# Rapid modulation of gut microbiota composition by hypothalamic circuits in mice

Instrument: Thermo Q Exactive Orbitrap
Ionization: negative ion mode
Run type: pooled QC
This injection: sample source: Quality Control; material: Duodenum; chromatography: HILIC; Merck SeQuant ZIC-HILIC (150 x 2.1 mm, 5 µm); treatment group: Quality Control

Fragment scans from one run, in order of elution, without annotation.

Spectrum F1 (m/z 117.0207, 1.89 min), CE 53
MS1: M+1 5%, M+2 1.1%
mz 52.0690 intens 2,
mz 57.9267 intens 2,
mz 58.9655 intens 2,
mz 73.0297 intens 100,
mz 74.0333 intens 9,
mz 75.0339 intens 97,
mz 82.9881 intens 2,
mz 91.9919 intens 6,
mz 99.0101 intens 4,
mz 101.0142 intens 13

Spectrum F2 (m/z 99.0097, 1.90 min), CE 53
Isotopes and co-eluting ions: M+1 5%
mz 55.0188 intens 22,
mz 57.9756 intens 11,
mz 71.0139 intens 18,
mz 91.9909 intens 12,
mz 92.9373 intens 8,
mz 99.0097 intens 100

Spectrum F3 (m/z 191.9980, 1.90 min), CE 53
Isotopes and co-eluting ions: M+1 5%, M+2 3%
mz 52.4139 intens 1,
mz 80.9657 intens 100,
mz 91.9919 intens 3,
mz 92.9993 intens 2,
mz 104.5207 intens 1,
mz 143.7171 intens 1,
mz 174.4417 intens 2

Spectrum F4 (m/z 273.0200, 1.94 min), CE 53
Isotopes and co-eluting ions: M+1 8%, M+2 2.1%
mz 63.0506 intens 1,
mz 68.9958 intens 100,
mz 71.0345 intens 1,
mz 73.0299 intens 2,
mz 89.0251 intens 31,
mz 91.9878 intens 3,
mz 91.9934 intens 5,
mz 112.9870 intens 23,
mz 163.8843 intens 1,
mz 182.9903 intens 3

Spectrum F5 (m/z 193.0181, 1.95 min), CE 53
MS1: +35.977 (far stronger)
mz 53.8949 intens 3,
mz 58.9049 intens 3,
mz 69.8906 intens 2,
mz 79.9579 intens 14,
mz 80.9657 intens 100,
mz 91.9915 intens 7,
mz 110.9135 intens 4,
mz 167.1301 intens 3,
mz 193.0183 intens 13

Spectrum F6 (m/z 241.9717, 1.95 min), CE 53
mz 57.9756 intens 100,
mz 60.0736 intens 2,
mz 60.4678 intens 2,
mz 65.5765 intens 2,
mz 72.8457 intens 2,
mz 85.6170 intens 2,
mz 91.9904 intens 5,
mz 123.1806 intens 2,
mz 126.7423 intens 2

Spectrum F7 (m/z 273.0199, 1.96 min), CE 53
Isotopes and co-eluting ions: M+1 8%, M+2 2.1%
mz 57.9694 intens 16,
mz 58.0299 intens 24,
mz 63.9088 intens 14,
mz 68.9960 intens 50,
mz 79.9579 intens 50,
mz 91.9917 intens 48,
mz 112.9868 intens 25,
mz 122.0387 intens 22,
mz 123.0464 intens 73,
mz 194.0840 intens 100,
mz 213.9485 intens 17,
mz 239.2097 intens 17

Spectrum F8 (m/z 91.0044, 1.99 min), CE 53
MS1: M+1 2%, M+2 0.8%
mz 60.3319 intens 88,
mz 62.1209 intens 100

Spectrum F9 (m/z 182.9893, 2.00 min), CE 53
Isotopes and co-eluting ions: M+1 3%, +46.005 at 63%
mz 68.9958 intens 100,
mz 112.9871 intens 28

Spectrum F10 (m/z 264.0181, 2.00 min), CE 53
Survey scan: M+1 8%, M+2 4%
mz 57.9756 intens 100

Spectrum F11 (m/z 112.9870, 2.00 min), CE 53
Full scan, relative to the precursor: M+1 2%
mz 68.9959 intens 100,
mz 91.9935 intens 1,
mz 112.9870 intens 4

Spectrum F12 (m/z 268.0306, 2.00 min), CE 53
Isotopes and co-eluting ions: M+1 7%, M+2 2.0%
mz 59.9716 intens 1,
mz 61.9883 intens 100,
mz 91.9893 intens 2,
mz 91.9944 intens 1

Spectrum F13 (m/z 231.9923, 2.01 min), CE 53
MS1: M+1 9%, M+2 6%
mz 53.4696 intens 2,
mz 54.5900 intens 3,
mz 57.9757 intens 100,
mz 58.3353 intens 2,
mz 69.0741 intens 2,
mz 99.7743 intens 3,
mz 108.0473 intens 5,
mz 155.7866 intens 3

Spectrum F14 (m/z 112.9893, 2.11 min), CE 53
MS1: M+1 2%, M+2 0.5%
mz 68.9958 intens 100,
mz 112.9870 intens 5

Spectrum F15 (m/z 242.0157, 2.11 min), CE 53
mz 59.0137 intens 46,
mz 59.0904 intens 30,
mz 65.9219 intens 30,
mz 71.0141 intens 43,
mz 72.0174 intens 41,
mz 91.9919 intens 43,
mz 103.9460 intens 31,
mz 112.9893 intens 62,
mz 113.9927 intens 100,
mz 122.1317 intens 34,
mz 144.0040 intens 82,
mz 191.9464 intens 41

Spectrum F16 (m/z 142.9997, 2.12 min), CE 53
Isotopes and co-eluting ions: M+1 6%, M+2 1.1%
mz 59.0135 intens 33,
mz 67.8876 intens 30,
mz 71.0141 intens 48,
mz 87.0095 intens 58,
mz 99.9269 intens 70,
mz 115.9224 intens 100,
mz 117.0723 intens 36,
mz 127.0051 intens 39,
mz 133.1283 intens 35

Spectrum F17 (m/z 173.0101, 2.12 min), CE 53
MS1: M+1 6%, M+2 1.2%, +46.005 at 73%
mz 72.9931 intens 45,
mz 112.9892 intens 53,
mz 113.9929 intens 58,
mz 144.0029 intens 100

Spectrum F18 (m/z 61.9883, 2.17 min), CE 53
mz 61.9883 intens 100

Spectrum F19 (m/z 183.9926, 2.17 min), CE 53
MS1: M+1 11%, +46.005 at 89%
mz 68.9958 intens 100,
mz 69.9992 intens 46,
mz 112.9871 intens 10,
mz 113.9905 intens 21,
mz 136.1134 intens 3

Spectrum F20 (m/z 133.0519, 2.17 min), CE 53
mz 68.9958 intens 78,
mz 71.0139 intens 100,
mz 85.0302 intens 8,
mz 91.9914 intens 53,
mz 101.9262 intens 7,
mz 105.8933 intens 6,
mz 112.9874 intens 10,
mz 122.8715 intens 6,
mz 133.0525 intens 23

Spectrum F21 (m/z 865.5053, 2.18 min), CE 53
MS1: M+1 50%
mz 66.9850 intens 4,
mz 75.9721 intens 4,
mz 78.9593 intens 100,
mz 91.9885 intens 11,
mz 91.9941 intens 10,
mz 96.9705 intens 5,
mz 164.0930 intens 4,
mz 171.9583 intens 5,
mz 237.8147 intens 5,
mz 344.7715 intens 5,
mz 396.8769 intens 6,
mz 682.1971 intens 5,
mz 865.5076 intens 97

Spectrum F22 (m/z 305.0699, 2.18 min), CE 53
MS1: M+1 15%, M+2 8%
mz 51.0591 intens 3,
mz 59.0137 intens 22,
mz 79.9578 intens 28,
mz 91.9898 intens 7,
mz 96.9612 intens 100,
mz 147.0825 intens 3,
mz 178.1730 intens 3,
mz 182.1992 intens 3,
mz 225.1142 intens 5,
mz 271.7503 intens 3,
mz 291.7019 intens 3,
mz 295.3172 intens 3,
mz 305.0698 intens 18

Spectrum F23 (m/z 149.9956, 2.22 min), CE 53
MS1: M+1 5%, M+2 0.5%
mz 57.0566 intens 15,
mz 91.9875 intens 42,
mz 91.9938 intens 51,
mz 106.0061 intens 39,
mz 149.9960 intens 100

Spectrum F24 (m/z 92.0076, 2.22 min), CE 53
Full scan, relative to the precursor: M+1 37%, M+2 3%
mz 67.6858 intens 88,
mz 75.5972 intens 100

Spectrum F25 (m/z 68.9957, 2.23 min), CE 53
mz 50.4790 intens 94,
mz 57.9212 intens 100,
mz 62.9560 intens 99

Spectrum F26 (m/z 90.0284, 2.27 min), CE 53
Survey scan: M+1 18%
mz 51.9541 intens 3,
mz 53.0203 intens 3,
mz 68.8888 intens 3,
mz 90.0284 intens 100

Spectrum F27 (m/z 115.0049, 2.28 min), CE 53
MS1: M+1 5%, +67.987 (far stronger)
mz 52.0032 intens 14,
mz 66.0379 intens 16,
mz 70.0277 intens 14,
mz 71.0140 intens 100,
mz 91.9918 intens 28,
mz 92.8614 intens 16,
mz 115.0052 intens 50

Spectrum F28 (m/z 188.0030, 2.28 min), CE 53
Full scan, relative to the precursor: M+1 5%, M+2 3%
mz 57.0248 intens 2,
mz 79.9578 intens 92,
mz 107.0390 intens 28,
mz 108.0468 intens 100,
mz 188.0032 intens 21

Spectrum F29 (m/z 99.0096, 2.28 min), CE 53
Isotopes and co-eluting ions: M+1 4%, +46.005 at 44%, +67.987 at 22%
mz 54.4178 intens 27,
mz 71.0143 intens 100,
mz 76.9896 intens 30

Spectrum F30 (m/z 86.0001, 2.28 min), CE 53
mz 55.8372 intens 5,
mz 73.9505 intens 5,
mz 86.0002 intens 100

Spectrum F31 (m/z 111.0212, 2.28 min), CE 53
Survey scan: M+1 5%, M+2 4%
mz 57.5699 intens 9,
mz 58.6066 intens 11,
mz 83.0142 intens 14,
mz 86.3247 intens 9,
mz 90.7561 intens 9,
mz 111.0213 intens 100

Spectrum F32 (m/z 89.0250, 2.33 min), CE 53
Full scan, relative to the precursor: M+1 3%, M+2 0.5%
mz 71.0140 intens 3,
mz 87.0096 intens 2,
mz 89.0252 intens 100

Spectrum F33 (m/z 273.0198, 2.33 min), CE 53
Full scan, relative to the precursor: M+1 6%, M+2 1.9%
mz 68.9958 intens 100,
mz 89.0250 intens 35,
mz 91.9909 intens 5,
mz 112.9869 intens 21,
mz 252.8462 intens 2

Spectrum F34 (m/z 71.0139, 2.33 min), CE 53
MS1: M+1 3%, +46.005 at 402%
mz 71.0140 intens 100

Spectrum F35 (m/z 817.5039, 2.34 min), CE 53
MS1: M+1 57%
mz 59.0138 intens 6,
mz 78.9594 intens 100,
mz 79.9578 intens 5,
mz 96.9707 intens 4,
mz 152.9967 intens 7,
mz 228.2272 intens 3,
mz 253.0590 intens 3,
mz 279.2331 intens 28,
mz 321.0561 intens 4,
mz 332.9301 intens 3,
mz 464.6651 intens 3,
mz 496.4493 intens 3,
mz 699.4076 intens 4,
mz 780.2825 intens 4,
mz 817.5070 intens 85

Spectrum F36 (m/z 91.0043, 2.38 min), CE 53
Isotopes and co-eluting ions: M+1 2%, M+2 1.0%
mz 61.0052 intens 83,
mz 61.6511 intens 100,
mz 80.3760 intens 91

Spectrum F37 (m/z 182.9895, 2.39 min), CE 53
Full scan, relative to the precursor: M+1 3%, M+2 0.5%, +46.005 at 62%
mz 68.9958 intens 100,
mz 112.9871 intens 27

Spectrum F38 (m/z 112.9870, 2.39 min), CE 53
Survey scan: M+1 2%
mz 68.9959 intens 100,
mz 112.9870 intens 4

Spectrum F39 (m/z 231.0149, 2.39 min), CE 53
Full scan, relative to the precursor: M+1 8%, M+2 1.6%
mz 71.0141 intens 11,
mz 72.0171 intens 6,
mz 79.9576 intens 30,
mz 80.9656 intens 100,
mz 91.9873 intens 4,
mz 91.9935 intens 12,
mz 99.9272 intens 3,
mz 103.8665 intens 2,
mz 115.0050 intens 10,
mz 116.0083 intens 7,
mz 157.8316 intens 2

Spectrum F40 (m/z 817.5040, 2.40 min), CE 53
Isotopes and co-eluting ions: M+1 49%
mz 78.9594 intens 100,
mz 79.9577 intens 9,
mz 91.9890 intens 17,
mz 237.7879 intens 7,
mz 244.0187 intens 7,
mz 279.2332 intens 12,
mz 280.2354 intens 11,
mz 471.6741 intens 7,
mz 580.2235 intens 6,
mz 641.3119 intens 7,
mz 689.4003 intens 8,
mz 735.1122 intens 7,
mz 744.6537 intens 7

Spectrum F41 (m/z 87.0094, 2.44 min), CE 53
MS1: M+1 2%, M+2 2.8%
mz 54.5504 intens 8,
mz 61.9970 intens 10,
mz 79.5162 intens 7,
mz 82.6668 intens 11,
mz 84.2764 intens 8,
mz 87.0094 intens 100

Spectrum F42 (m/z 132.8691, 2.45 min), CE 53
mz 68.9958 intens 96,
mz 71.0068 intens 5,
mz 71.0140 intens 8,
mz 91.9880 intens 9,
mz 91.9931 intens 16,
mz 97.9383 intens 7,
mz 100.0679 intens 6,
mz 112.9874 intens 16,
mz 115.0058 intens 9,
mz 117.8741 intens 6,
mz 118.9927 intens 6,
mz 132.8693 intens 100

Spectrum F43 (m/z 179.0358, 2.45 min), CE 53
mz 77.9863 intens 3,
mz 79.9576 intens 28,
mz 80.9656 intens 100,
mz 84.9912 intens 26,
mz 89.0404 intens 7,
mz 91.9929 intens 25,
mz 115.0552 intens 4,
mz 134.0388 intens 17,
mz 135.0466 intens 44,
mz 179.0378 intens 8

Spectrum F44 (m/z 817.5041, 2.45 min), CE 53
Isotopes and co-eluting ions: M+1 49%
mz 78.9593 intens 100,
mz 91.9932 intens 98,
mz 279.2330 intens 17,
mz 281.2485 intens 36,
mz 381.9224 intens 20,
mz 571.0280 intens 16,
mz 780.0869 intens 18

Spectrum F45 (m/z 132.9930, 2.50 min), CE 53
mz 63.0852 intens 6,
mz 68.9959 intens 100,
mz 78.0792 intens 7,
mz 91.9886 intens 13,
mz 91.9935 intens 14,
mz 112.9871 intens 22,
mz 115.0048 intens 9,
mz 127.0983 intens 7

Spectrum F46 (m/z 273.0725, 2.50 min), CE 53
mz 68.9958 intens 100,
mz 77.0880 intens 3,
mz 89.0251 intens 27,
mz 91.9880 intens 6,
mz 91.9939 intens 8,
mz 98.0702 intens 3,
mz 112.9871 intens 20,
mz 113.0878 intens 3,
mz 134.0388 intens 5,
mz 141.0371 intens 3,
mz 182.9892 intens 5,
mz 253.8383 intens 4

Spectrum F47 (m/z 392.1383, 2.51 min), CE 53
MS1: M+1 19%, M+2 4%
mz 76.0023 intens 1,
mz 79.9578 intens 100,
mz 80.9656 intens 4,
mz 91.9911 intens 8,
mz 106.9820 intens 2,
mz 124.0087 intens 50,
mz 261.8117 intens 2,
mz 348.1488 intens 8

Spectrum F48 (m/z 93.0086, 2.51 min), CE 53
mz 64.0069 intens 30,
mz 65.0146 intens 85,
mz 65.9986 intens 39,
mz 86.9849 intens 21,
mz 93.0103 intens 100

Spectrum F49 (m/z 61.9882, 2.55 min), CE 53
mz 61.9883 intens 100

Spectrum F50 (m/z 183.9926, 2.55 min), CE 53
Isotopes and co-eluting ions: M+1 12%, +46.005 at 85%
mz 68.9958 intens 100,
mz 69.9992 intens 46,
mz 91.9893 intens 4,
mz 91.9941 intens 4,
mz 98.9158 intens 3,
mz 112.9870 intens 9,
mz 113.9904 intens 23,
mz 147.8289 intens 3,
mz 181.0091 intens 3

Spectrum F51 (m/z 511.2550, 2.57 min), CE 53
mz 79.9578 intens 100,
mz 80.9572 intens 2,
mz 80.9656 intens 12,
mz 87.0223 intens 1,
mz 91.9880 intens 3,
mz 91.9938 intens 3,
mz 93.9737 intens 2,
mz 95.9530 intens 6,
mz 96.9613 intens 4,
mz 106.9821 intens 10,
mz 112.8694 intens 1,
mz 124.0084 intens 6,
mz 135.0268 intens 1,
mz 205.1587 intens 1,
mz 479.2318 intens 2,
mz 495.2223 intens 2,
mz 496.2311 intens 3,
mz 511.2562 intens 64

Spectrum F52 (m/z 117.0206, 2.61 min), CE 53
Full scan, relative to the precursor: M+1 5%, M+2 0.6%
mz 73.0297 intens 100,
mz 91.9929 intens 1,
mz 99.0097 intens 8,
mz 99.9267 intens 4,
mz 117.0208 intens 25

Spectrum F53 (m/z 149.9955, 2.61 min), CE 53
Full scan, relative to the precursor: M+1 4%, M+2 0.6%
mz 91.9925 intens 64,
mz 106.0057 intens 54,
mz 127.9101 intens 15,
mz 149.9958 intens 100

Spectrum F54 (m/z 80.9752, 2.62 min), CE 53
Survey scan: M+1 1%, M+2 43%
mz 55.1741 intens 94,
mz 62.3993 intens 100,
mz 66.3448 intens 95

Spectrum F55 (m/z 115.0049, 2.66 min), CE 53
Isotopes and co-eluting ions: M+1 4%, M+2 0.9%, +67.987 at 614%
mz 50.9734 intens 6,
mz 53.9251 intens 6,
mz 57.0832 intens 6,
mz 62.0157 intens 7,
mz 68.9961 intens 13,
mz 71.0140 intens 100,
mz 115.0050 intens 21

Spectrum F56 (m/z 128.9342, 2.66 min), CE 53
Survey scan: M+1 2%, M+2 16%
mz 84.9436 intens 100,
mz 99.0100 intens 3,
mz 105.9232 intens 3

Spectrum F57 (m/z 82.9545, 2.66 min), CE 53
mz 50.9641 intens 1,
mz 66.9593 intens 16,
mz 82.9547 intens 100

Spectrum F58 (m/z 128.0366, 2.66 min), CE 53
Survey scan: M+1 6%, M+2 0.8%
mz 82.0301 intens 3,
mz 91.9917 intens 3,
mz 105.8725 intens 1,
mz 128.0367 intens 100

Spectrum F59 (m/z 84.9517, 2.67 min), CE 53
mz 52.9613 intens 1,
mz 68.9564 intens 16,
mz 84.9518 intens 100

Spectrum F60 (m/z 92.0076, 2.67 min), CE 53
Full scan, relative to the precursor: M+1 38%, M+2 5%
mz 56.5518 intens 79,
mz 57.9422 intens 100,
mz 58.1476 intens 90,
mz 58.8456 intens 95,
mz 69.0424 intens 94

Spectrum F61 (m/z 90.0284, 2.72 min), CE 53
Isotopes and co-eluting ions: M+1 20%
mz 69.3406 intens 7,
mz 71.7798 intens 8,
mz 73.1912 intens 8,
mz 90.0284 intens 100

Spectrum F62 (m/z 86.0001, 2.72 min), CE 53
mz 50.0521 intens 4,
mz 61.0709 intens 5,
mz 69.9442 intens 4,
mz 82.9476 intens 5,
mz 86.0001 intens 100

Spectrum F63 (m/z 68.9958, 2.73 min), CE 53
mz 69.0094 intens 100

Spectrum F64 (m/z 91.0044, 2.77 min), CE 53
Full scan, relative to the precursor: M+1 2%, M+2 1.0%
mz 56.2188 intens 85,
mz 58.1022 intens 96,
mz 66.6706 intens 83,
mz 68.2821 intens 88,
mz 75.3203 intens 94,
mz 81.1450 intens 100

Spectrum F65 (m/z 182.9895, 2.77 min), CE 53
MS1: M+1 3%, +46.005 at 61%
mz 68.9958 intens 100,
mz 112.9871 intens 28

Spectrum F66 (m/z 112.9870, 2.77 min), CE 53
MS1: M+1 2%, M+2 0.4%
mz 68.9958 intens 100,
mz 91.9912 intens 1,
mz 112.9871 intens 3

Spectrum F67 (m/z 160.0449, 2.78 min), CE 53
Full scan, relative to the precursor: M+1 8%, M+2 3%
mz 61.9698 intens 20,
mz 73.0122 intens 38,
mz 91.9877 intens 52,
mz 91.9932 intens 100,
mz 160.0453 intens 59

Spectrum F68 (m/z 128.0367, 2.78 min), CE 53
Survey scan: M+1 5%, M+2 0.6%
mz 84.9436 intens 100,
mz 91.9877 intens 31,
mz 91.9933 intens 56,
mz 102.8992 intens 20,
mz 125.8632 intens 16

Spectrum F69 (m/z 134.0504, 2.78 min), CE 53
mz 56.1820 intens 19,
mz 83.9061 intens 21,
mz 110.1416 intens 21,
mz 134.0500 intens 100

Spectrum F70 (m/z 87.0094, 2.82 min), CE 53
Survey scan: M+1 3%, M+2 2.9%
mz 53.4192 intens 17,
mz 55.4605 intens 18,
mz 61.4282 intens 17,
mz 61.7150 intens 20,
mz 64.4383 intens 20,
mz 65.7068 intens 19,
mz 65.7299 intens 19,
mz 87.0091 intens 100

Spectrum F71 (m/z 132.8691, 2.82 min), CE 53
mz 68.9958 intens 100,
mz 84.9224 intens 6,
mz 112.9871 intens 10,
mz 132.8694 intens 71

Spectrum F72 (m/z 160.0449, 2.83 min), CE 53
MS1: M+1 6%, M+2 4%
mz 59.0137 intens 29,
mz 91.9933 intens 100,
mz 95.9001 intens 31,
mz 104.0770 intens 29,
mz 149.0885 intens 30

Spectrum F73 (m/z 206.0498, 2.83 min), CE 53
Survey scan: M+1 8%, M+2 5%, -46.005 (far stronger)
mz 51.1313 intens 7,
mz 59.8783 intens 9,
mz 64.1918 intens 9,
mz 71.9794 intens 10,
mz 88.8240 intens 10,
mz 90.7488 intens 10,
mz 91.9897 intens 15,
mz 97.4282 intens 10,
mz 139.3813 intens 11,
mz 141.7848 intens 10,
mz 160.0451 intens 100

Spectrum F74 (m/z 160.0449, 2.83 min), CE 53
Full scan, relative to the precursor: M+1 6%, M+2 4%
mz 73.2586 intens 55,
mz 91.9903 intens 100,
mz 94.0514 intens 70
